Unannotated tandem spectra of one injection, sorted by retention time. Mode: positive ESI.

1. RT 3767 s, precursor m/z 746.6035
ProductMz	729.748	728.717	703.618	606.547	605.579	478.402	183.999
Abund	30	124	86	25	1000	25	880

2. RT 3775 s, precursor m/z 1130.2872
ProductMz	1114.090	1113.133	1086.014	1085.216	1071.057	1030.777	1029.631	973.652	520.210	519.146	504.113	503.107	446.216	445.146	430.101	429.149	372.106	371.114	356.075	355.067	342.055	341.023	326.261	325.085	282.112	281.080	267.074	250.963
Abund	83	83	180	110	121	111	406	83	133	211	136	203	569	732	546	628	538	794	554	1000	172	798	78	77	138	247	262	114

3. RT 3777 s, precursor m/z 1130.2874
ProductMz	1112.190	1085.756	1084.762	1029.665	1028.662	1027.765	973.491	972.613	593.281	519.222	503.233	446.983	445.187	429.166	415.071	371.109	359.075	356.065	355.059	341.050	326.994	325.061	281.056	269.070	266.954	265.045	251.089	249.010
Abund	96	112	269	101	280	60	26	125	31	261	132	29	836	579	34	987	33	28	1000	460	52	154	329	31	253	56	111	49

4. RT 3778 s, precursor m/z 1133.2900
ProductMz	1115.544	1032.622	520.208	448.266	447.095	446.128	445.178	432.113	431.226	430.175	429.203	374.071	373.136	372.076	371.177	357.134	356.054	355.045	343.115	342.022	340.986	328.030	325.003	282.038	280.985	268.891	267.950	267.010
Abund	190	100	156	250	521	479	479	164	142	515	287	104	407	917	1000	513	626	792	119	222	454	196	120	116	309	149	121	223

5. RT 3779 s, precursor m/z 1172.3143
ProductMz	1156.315	1155.089	1143.896	1127.992	1115.217	1113.207	1111.334	1070.729	1069.396	1023.615	1011.890	969.704	928.863	888.760	880.297	843.778	835.816	815.040	810.880	782.188	652.518	651.536	644.379	605.629	587.498	522.413	431.426	325.158
Abund	514	1000	159	266	403	283	159	291	312	217	203	205	238	281	182	187	456	188	250	175	178	294	162	167	188	291	197	161

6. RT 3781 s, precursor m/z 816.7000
ProductMz	798.797	797.821	186.006	185.058	184.048
Abund	108	79	35	115	1000

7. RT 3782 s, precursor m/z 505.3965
ProductMz	489.147	488.337	487.404	469.472	460.279	459.391	449.421	448.384	447.325	445.429	442.425	431.352	429.393	421.194	417.063	407.372	393.382	365.339	343.012	319.195	311.370	283.113	282.064	280.998	259.135	222.241	221.158	123.088
Abund	64	186	1000	80	263	121	38	37	115	83	66	71	65	37	138	38	36	63	68	40	45	300	96	199	39	36	52	56

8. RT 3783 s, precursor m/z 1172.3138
ProductMz	1155.209	1154.352	1137.551	1128.029	1126.931	1112.908	1112.028	1043.989	996.028	986.521	940.225	938.882	919.801	898.770	887.603	882.833	857.909	837.717	835.822	815.882	754.753	752.574	727.389	643.819	573.414	527.757	506.471	395.452
Abund	147	517	143	183	1000	101	156	93	100	107	148	93	183	109	113	147	120	472	315	108	92	129	140	92	93	98	92	96

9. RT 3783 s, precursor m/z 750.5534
ProductMz	705.496	626.580	579.356	453.216	327.076	185.076	184.072	146.981
Abund	1000	169	693	275	73	41	172	36

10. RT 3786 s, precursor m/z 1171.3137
ProductMz	1154.119	1153.056	1139.610	1135.033	1126.847	1125.936	1113.020	1112.018	1111.028	1096.213	1086.777	1085.891	1055.612	1011.471	1008.582	977.886	956.900	941.251	937.303	880.005	855.981	837.892	836.820	835.769	809.786	755.745	478.348	353.267
Abund	185	155	29	40	127	1000	35	91	110	42	62	44	48	28	38	29	47	32	35	29	33	61	119	71	38	29	39	31

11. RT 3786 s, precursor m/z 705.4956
ProductMz	705.497	579.357	453.217	327.077	184.072
Abund	625	1000	820	381	38

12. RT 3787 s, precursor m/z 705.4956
ProductMz	580.144	579.402	453.265
Abund	39	1000	112

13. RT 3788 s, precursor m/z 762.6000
ProductMz	744.892	717.711	663.490	638.676	621.747	607.458	577.598	184.862	184.006
Abund	23	65	204	33	87	26	111	46	1000

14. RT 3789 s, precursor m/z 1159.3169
ProductMz	1149.678	1143.338	1142.145	1141.151	1100.643	1099.131	1096.131	1078.329	1053.965	1050.381	1001.983	996.766	969.299	940.333	915.706	837.816	824.863	810.775	780.000	641.623	504.256	503.282	446.124	445.274	429.198	371.176	355.062	341.036
Abund	179	469	670	1000	378	178	232	160	157	170	192	267	203	167	221	176	164	209	226	171	182	273	234	213	352	323	567	279

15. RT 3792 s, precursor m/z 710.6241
ProductMz	693.704	692.615	665.523	664.620	647.512	609.427	577.660	576.584	549.565	439.475	438.416	411.428	410.410	311.321
Abund	49	68	1000	114	61	27	76	23	28	46	65	23	31	25

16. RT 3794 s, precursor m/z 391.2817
ProductMz	374.325	373.274	331.217	279.100	261.072	166.957	148.953	113.067
Abund	23	101	20	1000	195	225	960	336

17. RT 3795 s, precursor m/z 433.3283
ProductMz	424.945	416.422	415.332	388.274	377.249	375.301	373.242	370.336	345.122	343.164	323.895	322.928	321.990	320.955	318.974	307.210	293.206	289.075	275.188	239.085	211.043	209.033	166.958	149.025	141.092	127.094	99.100
Abund	38	55	196	38	31	22	34	46	31	23	24	468	29	489	59	283	299	1000	788	21	56	42	30	220	668	627	167

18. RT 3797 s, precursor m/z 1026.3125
ProductMz	977.355	976.668	755.214	681.273	311.043	237.053
Abund	1000	160	60	32	23	127

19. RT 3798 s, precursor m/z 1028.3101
ProductMz	678.434	653.184	644.550	567.610	311.092	304.733	281.049	239.074	238.078	237.078	225.042	223.062	184.071	163.060	149.044	95.876
Abund	24	21	26	21	35	23	22	150	225	1000	32	95	36	28	41	23

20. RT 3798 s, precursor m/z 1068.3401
ProductMz	1052.966	1052.111	1051.108	1033.007	1013.715	1012.724	1010.347	1009.098	994.693	988.990	970.080	967.573	929.009	925.022	924.003	913.947	910.152	907.640	838.907	812.718	789.840	774.714	761.576	758.698	752.663	732.898	731.316	664.560
Abund	228	1000	532	323	567	699	200	117	240	125	154	170	228	137	167	136	130	152	219	170	155	125	144	321	146	123	120	150

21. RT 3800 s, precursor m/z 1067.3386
ProductMz	1051.836	1051.017	1050.105	1041.915	1030.955	1012.710	1011.832	1009.908	1008.979	1008.014	1006.112	1003.913	990.130	986.564	983.810	981.107	963.167	956.589	911.133	837.719	836.716	810.660	797.692	785.745	758.595	757.895	459.506	430.324
Abund	364	611	218	325	301	1000	735	246	538	314	236	219	257	216	298	239	243	228	274	415	283	248	302	348	237	362	223	228

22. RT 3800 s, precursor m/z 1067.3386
ProductMz	1050.993	1050.068	1049.002	1031.690	1023.024	1022.052	1011.591	1008.140	994.066	991.957	987.089	982.705	955.851	905.478	861.695	837.796	836.964	836.258	799.896	767.965	759.602	758.706	757.472	756.571	755.656	731.541	719.710	430.250
Abund	160	743	1000	134	150	168	894	175	153	126	133	164	246	189	154	154	328	244	191	130	158	202	372	129	121	121	160	191

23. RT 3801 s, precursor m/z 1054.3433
ProductMz	1039.108	1037.986	1037.104	1010.938	1010.073	1006.167	996.045	995.079	978.339	943.059	925.036	902.453	847.094	835.729	820.975	810.939	773.532	755.182	745.586	696.697	694.651	682.692	660.843	473.469	429.280	356.078	355.121	237.064
Abund	256	387	806	179	184	178	153	197	1000	124	176	121	109	498	105	109	123	96	98	136	173	120	100	134	99	95	131	124

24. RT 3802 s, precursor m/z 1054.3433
ProductMz	1036.992	1036.119	1019.979	1010.932	997.030	994.907	994.131	993.161	979.956	977.331	976.483	969.792	967.653	953.779	921.935	912.783	838.869	837.274	835.978	811.632	809.694	772.621	771.729	666.888	599.546	503.203	402.219	355.202
Abund	456	1000	176	184	122	186	523	209	137	692	123	140	210	170	183	143	152	135	117	244	224	115	114	113	118	206	118	241

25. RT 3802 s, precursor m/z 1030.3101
ProductMz	1024.029	710.265	656.545	656.168	654.192	526.005	513.927	386.251	262.853	240.077	239.075	238.078	237.078	225.057	223.061	210.269	182.814	180.796	117.872	91.882
Abund	56	46	42	49	60	46	54	40	46	55	437	407	1000	42	68	40	42	39	44	41

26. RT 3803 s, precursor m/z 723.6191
ProductMz	706.598	705.565	688.681	687.415	680.741	678.477	677.685	667.589	665.551	664.587	663.628	660.654	650.149	642.615	625.573	605.560	603.661	599.526	595.562	593.428	577.539	563.615	495.412	471.233	325.081	249.149	186.112	183.971
Abund	325	497	66	66	95	200	61	114	109	102	371	144	54	50	632	56	71	1000	54	61	94	62	63	66	55	56	53	58

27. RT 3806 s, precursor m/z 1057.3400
ProductMz	1039.933	1038.961	1021.761	1013.952	1012.481	1011.723	997.115	980.580	979.513	972.730	969.909	969.071	957.937	942.491	939.019	909.927	861.565	845.557	837.843	835.910	812.776	809.834	805.475	651.609	649.518	431.320	403.313	356.107
Abund	537	543	164	106	121	119	392	345	121	345	157	149	106	105	124	150	105	213	165	148	113	129	147	1000	383	156	191	133

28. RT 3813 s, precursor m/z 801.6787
ProductMz	801.690	783.727	782.784	741.834	660.721	545.489	184.808	183.977
Abund	91	278	47	30	66	30	34	1000

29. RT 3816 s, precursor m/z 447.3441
ProductMz	431.063	307.122	289.070	287.825	149.000	141.011	85.115
Abund	37	362	1000	34	71	728	189

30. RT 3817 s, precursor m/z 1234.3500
ProductMz	1217.006	1216.248	1185.592	1173.226	1172.207	1170.541	1148.715	1101.964	1082.381	1052.888	1052.286	1004.018	954.089	908.598	869.004	839.934	835.736	798.787	782.916	777.683	735.451	642.438	565.673	559.559	519.265	425.236	397.462	355.176
Abund	372	440	1000	400	367	345	306	165	403	368	204	213	336	159	191	187	507	177	235	396	250	447	359	201	230	173	192	191

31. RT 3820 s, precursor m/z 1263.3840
ProductMz	1246.100	1204.302	1187.463	1158.113	1150.065	1140.307	1102.968	1078.567	1032.748	1015.990	869.994	519.696	505.204	503.249	447.270	431.215	430.220	429.165	372.174	371.217	357.236	356.412	355.137	343.029	341.083	327.054	295.109	281.160
Abund	367	538	400	156	120	157	124	126	303	161	222	132	298	562	267	977	475	741	260	149	203	187	1000	208	801	144	253	366

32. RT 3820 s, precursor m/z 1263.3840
ProductMz	1246.020	1233.097	1204.212	1200.252	1186.385	1169.601	1112.218	1059.800	1058.835	1046.123	963.171	885.009	815.310	745.680	726.108	673.364	652.390	504.228	503.162	430.751	430.139	429.154	372.091	369.196	356.086	355.124	342.164	281.058
Abund	266	184	220	120	152	80	103	75	78	153	154	179	151	72	103	94	66	335	273	86	396	329	67	89	406	1000	103	273

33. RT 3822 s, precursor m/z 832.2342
ProductMz	429.086	418.993	415.035	400.983	359.027	355.068	344.975	341.016	326.964	299.060	295.102	285.008	281.050	266.998	239.094	225.042	221.083	184.072	167.054	149.044	147.065
Abund	52	52	224	88	265	1000	111	168	28	457	20	263	352	38	196	188	396	34	69	341	21

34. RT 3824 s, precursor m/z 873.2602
ProductMz	855.642	854.844	840.133	837.996	830.598	829.767	815.897	814.712	813.757	812.771	812.064	790.736	785.497	767.784	731.791	714.813	687.676	674.707	666.583	634.732	617.715	599.708	583.400	577.796	509.613	389.782	313.366	184.117
Abund	557	620	92	125	91	215	99	964	1000	274	90	161	325	115	288	164	106	124	100	92	179	413	102	139	158	103	161	132

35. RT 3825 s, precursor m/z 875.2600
ProductMz	857.859	856.842	847.978	845.753	835.755	832.743	831.805	831.075	830.179	815.676	811.764	797.582	787.710	734.706	733.664	697.704	633.664	601.582	590.686	589.358	561.686	545.604	512.339	492.418	485.439	355.312	259.167	184.063
Abund	215	77	94	51	70	328	1000	74	149	276	93	42	42	605	732	85	55	146	58	73	51	78	63	45	54	50	50	100

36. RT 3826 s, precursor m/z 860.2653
ProductMz	842.608	841.875	817.770	816.650	815.251	804.354	803.423	802.783	801.634	800.777	799.855	774.637	773.611	772.670	761.678	747.529	719.621	709.494	675.596	674.636	653.640	652.792	589.615	503.045	355.048	267.033	207.960	184.098
Abund	109	357	63	120	152	650	1000	83	380	167	205	65	297	184	57	102	101	117	261	285	102	65	70	101	277	70	133	104

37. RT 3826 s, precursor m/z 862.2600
ProductMz	844.764	843.744	817.937	816.922	815.810	805.514	803.637	802.658	799.082	780.778	775.837	756.728	678.633	677.717	676.791	655.808	590.694	589.751	578.361	566.634	564.596	563.038	561.569	505.217	491.298	355.217	281.077	208.076
Abund	298	108	55	66	71	240	704	1000	76	86	194	73	62	290	52	132	92	108	77	51	91	44	102	64	48	130	59	80

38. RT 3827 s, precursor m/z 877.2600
ProductMz	859.754	858.818	845.779	841.779	835.432	834.716	833.773	831.865	818.575	817.715	816.851	814.616	792.639	785.882	773.800	753.877	737.316	736.673	735.652	728.767	693.756	692.711	629.992	603.628	577.603	297.170	267.074	184.110
Abund	435	240	65	75	106	192	392	214	212	147	144	71	74	62	77	96	66	817	1000	76	73	87	64	106	114	75	98	64

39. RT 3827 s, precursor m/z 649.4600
ProductMz	593.476	592.500	591.477	443.326	442.354	441.333	386.290	385.313	348.217	347.198
Abund	239	331	33	383	1000	456	111	66	52	39

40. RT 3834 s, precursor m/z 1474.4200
ProductMz	1418.830	1210.048	901.796	877.621	875.615	874.707	873.550	849.533	847.748	825.928	756.088	628.542	625.767	602.868	601.716	600.639	599.672	597.508
Abund	29	22	90	28	1000	222	967	46	97	34	84	50	64	40	353	115	503	28

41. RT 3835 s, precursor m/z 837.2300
ProductMz	778.689	777.697	776.705	654.732	653.756	652.663	651.594	507.217	506.166	505.172	432.217	420.321	360.064	359.064	358.081	357.102	356.096	355.106	284.028	283.091	282.042	281.059	268.981	268.104	267.010
Abund	686	1000	74	26	38	72	74	25	38	25	33	24	32	106	147	237	143	110	29	54	38	39	21	24	23

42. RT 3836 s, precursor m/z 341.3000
ProductMz	326.083	324.733	323.393	299.320	285.341	283.163	281.284	267.281	265.324	249.290	215.221	209.241	193.227	179.149	165.122	153.123	151.131	139.086	137.086	125.080	123.135	111.097	109.118	97.119	95.085	81.097
Abund	44	111	198	74	1000	21	107	509	27	164	34	24	56	33	46	50	80	33	149	61	211	149	219	307	217	175

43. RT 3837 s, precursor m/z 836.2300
ProductMz	777.591	776.586	653.600	652.596	417.032	361.024	359.061	358.067	357.065	356.068	355.068	301.057	300.061	299.060	287.005	285.008	283.047	282.051	281.049	239.093	225.041	223.079	222.083	221.083	184.072	151.041	149.044	146.981
Abund	139	320	382	1000	55	58	55	71	245	133	120	87	46	85	52	47	68	43	62	61	54	48	47	108	58	44	126	146

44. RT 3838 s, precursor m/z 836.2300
ProductMz	819.093	777.644	776.654	653.762	652.671	651.691	507.219	506.132	505.274	431.131	359.060	358.075	357.058	356.087	355.052	283.052	282.041	281.000
Abund	34	493	1000	24	47	78	31	22	47	29	69	81	236	125	137	50	34	35

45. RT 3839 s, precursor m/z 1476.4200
ProductMz	1458.425	1372.666	1151.758	983.073	926.686	897.549	877.548	876.532	875.665	874.643	873.583	851.709	777.449	603.727	602.622	601.695	600.473
Abund	85	131	142	54	60	33	400	452	1000	385	188	103	76	30	133	516	284

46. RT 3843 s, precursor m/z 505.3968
ProductMz	496.941	488.408	487.501	486.439	469.483	460.326	459.537	449.511	448.491	447.497	446.813	445.429	442.169	431.436	429.512	417.174	415.981	343.028	287.306	283.063	282.091	281.007	253.058	223.090	222.119	221.124	213.153	195.104
Abund	132	120	1000	79	88	294	105	55	48	96	69	199	79	74	68	208	48	86	52	510	169	300	48	57	52	78	58	50

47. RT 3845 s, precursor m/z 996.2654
ProductMz	979.033	978.045	964.328	953.089	940.428	937.978	936.739	935.949	933.991	833.864	810.977	681.320	607.302	533.207	503.234	459.239	445.140	429.136	385.246	371.225	355.148	341.137	325.086	311.151	281.141	266.992	237.038	207.051
Abund	118	215	38	35	32	45	35	31	65	32	28	54	83	58	53	70	80	65	89	103	111	69	33	235	56	24	1000	40

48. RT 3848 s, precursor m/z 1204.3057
ProductMz	1188.120	1187.011	1177.381	1159.261	1145.101	1142.965	1120.184	1107.906	1101.284	1075.036	1064.215	1041.040	998.537	935.808	914.216	904.892	884.093	873.842	837.028	835.620	829.665	824.781	449.536	445.136	430.202	371.190	355.045	341.098
Abund	326	327	294	422	492	359	248	314	273	214	228	335	361	217	332	272	293	278	246	311	288	257	216	1000	803	507	611	273

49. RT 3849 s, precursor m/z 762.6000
ProductMz	745.744	744.694	717.654	663.475	621.620	607.431	577.537	185.025	184.021
Abund	41	46	45	402	47	43	101	39	1000

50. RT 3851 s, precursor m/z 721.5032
ProductMz	704.611	703.698	702.733	685.745	676.731	675.699	665.731	663.636	661.456	658.658	647.528	623.581	597.490	595.401	594.549	593.420	591.509	581.443	580.535	579.808	578.635	483.526	455.497	454.398	309.350	308.306	184.971	183.954
Abund	109	1000	219	55	163	66	48	60	203	42	53	142	90	340	275	43	33	148	198	51	114	56	69	99	36	52	129	761

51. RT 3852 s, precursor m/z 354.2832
ProductMz	337.250	266.951	175.091	103.051
Abund	324	23	746	1000

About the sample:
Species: Mus musculus
Instrument: LTQ Orbitrap Velos
Preparation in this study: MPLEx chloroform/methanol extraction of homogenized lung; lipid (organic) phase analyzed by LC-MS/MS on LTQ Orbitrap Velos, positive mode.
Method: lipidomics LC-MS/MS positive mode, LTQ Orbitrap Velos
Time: 2 days
Treatment: mock infection (PBS)
Material: lung
Data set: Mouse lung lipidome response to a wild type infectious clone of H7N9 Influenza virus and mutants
